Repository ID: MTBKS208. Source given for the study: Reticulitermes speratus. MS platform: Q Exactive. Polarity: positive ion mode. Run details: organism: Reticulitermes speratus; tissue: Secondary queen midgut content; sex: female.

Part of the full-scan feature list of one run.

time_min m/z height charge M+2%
39.07 605.5125 4.2e4 - -
39.10 600.5567 1.0e5 1 -
39.13 395.0715 2.6e4 - -
39.17 622.5771 4.9e4 - -
39.17 514.4382 4.3e4 - -
39.17 640.5516 3.9e4 - -
39.17 281.2474 2.2e4 - -
39.20 796.6666 1.0e5 1 -
39.20 341.3042 9.4e4 - -
39.20 829.5964 9.0e4 - -
39.20 817.5963 7.2e4 1 -
39.20 813.6215 5.3e4 - -
39.20 759.5540 3.9e4 1 -
39.20 499.2054 3.1e4 - -
39.20 372.8829 2.8e4 - -
39.20 388.8573 2.7e4 - -
39.20 247.1046 2.7e4 - -
39.20 663.4536 2.5e4 - -
39.20 801.6238 2.3e4 - -
39.23 337.2733 9.6e4 - -
39.23 311.9302 7.4e4 - -
39.23 780.6703 5.7e4 - -
39.23 693.4977 3.1e4 - -
39.23 628.5526 2.9e4 - -
39.23 742.6142 2.6e4 - -
39.26 685.5173 1.1e5 1 -
39.26 854.6664 6.4e4 - -
39.26 669.5433 5.0e4 1 -
39.26 327.2891 4.5e4 - -
39.26 596.5984 2.7e4 - -
39.29 591.5337 8.5e4 1 -
39.29 666.5674 7.9e4 1 -
39.29 302.9337 2.7e4 - -
39.32 769.5952 2.7e4 1 -
39.41 785.5693 6.9e4 1 -
39.41 746.6068 3.1e4 1 -
39.41 726.6234 2.4e4 - -
39.44 325.1776 8.4e4 - -
39.44 304.3072 3.6e4 - -
39.44 600.5562 2.8e4 - -
39.46 608.5984 5.1e4 1 -
39.48 638.6087 4.9e4 1 -
39.48 294.8671 2.7e4 - -
39.55 596.5974 5.9e4 - -
39.59 457.2716 3.2e4 - -
39.62 619.4701 2.3e4 - -
39.65 631.5545 3.0e4 1 -
39.68 799.5855 6.3e4 1 -
39.68 861.6757 5.1e4 1 -
39.68 615.5802 3.1e4 - -
39.68 476.3068 2.2e4 - -
39.71 917.6435 7.6e4 1 -
39.71 901.6691 3.4e4 - -
39.71 804.6407 2.7e4 - -
39.71 783.6114 2.3e4 - -
39.74 673.5171 8.6e4 1 -
39.74 779.6595 7.6e4 - -
39.74 322.8682 3.7e4 - -
39.77 819.6118 1.2e5 1 24
39.77 304.2337 4.5e4 - -
39.77 657.5431 3.4e4 - -
39.81 252.8823 3.8e4 - -
39.81 318.1534 2.7e4 - -
39.84 685.5171 1.1e5 1 -
39.84 802.6688 7.6e4 1 -
39.84 669.5437 5.7e4 - -
39.84 242.9254 5.3e4 - -
39.84 345.0180 2.4e4 - -
39.87 628.5512 8.5e4 1 -
39.87 320.8696 8.4e4 - -
39.87 761.5693 5.0e4 1 -
39.87 803.6381 4.5e4 - -
39.87 508.5453 3.2e4 - -
39.87 649.4810 3.0e4 - -
39.87 449.3605 2.3e4 - -
39.90 829.6536 8.6e4 1 -
39.90 602.5182 6.1e4 - -
39.90 242.0348 3.5e4 - -
39.90 305.2156 3.1e4 - -
39.94 758.6061 1.1e5 1 -
39.94 260.1534 3.5e4 - -
39.94 467.3731 3.1e4 - -
39.94 640.5515 3.0e4 - -
39.94 386.2537 2.4e4 - -
39.94 789.6233 2.3e4 - -
39.97 847.6421 1.2e5 1 -
39.97 615.5758 4.6e4 - -
39.97 304.2996 3.6e4 - -
39.97 306.2636 2.3e4 - -
40.00 810.6820 7.5e4 - -
40.00 635.5016 7.1e4 - -
40.00 831.6665 5.9e4 1 -
40.00 804.6731 3.8e4 - -
40.00 565.3625 2.6e4 - -
40.00 786.6011 2.4e4 - -
40.00 614.1812 2.3e4 - -
40.03 659.5227 9.4e4 1 -
40.03 641.5061 4.2e4 - -
40.03 671.5223 3.8e4 - -
40.03 805.5962 3.2e4 - -
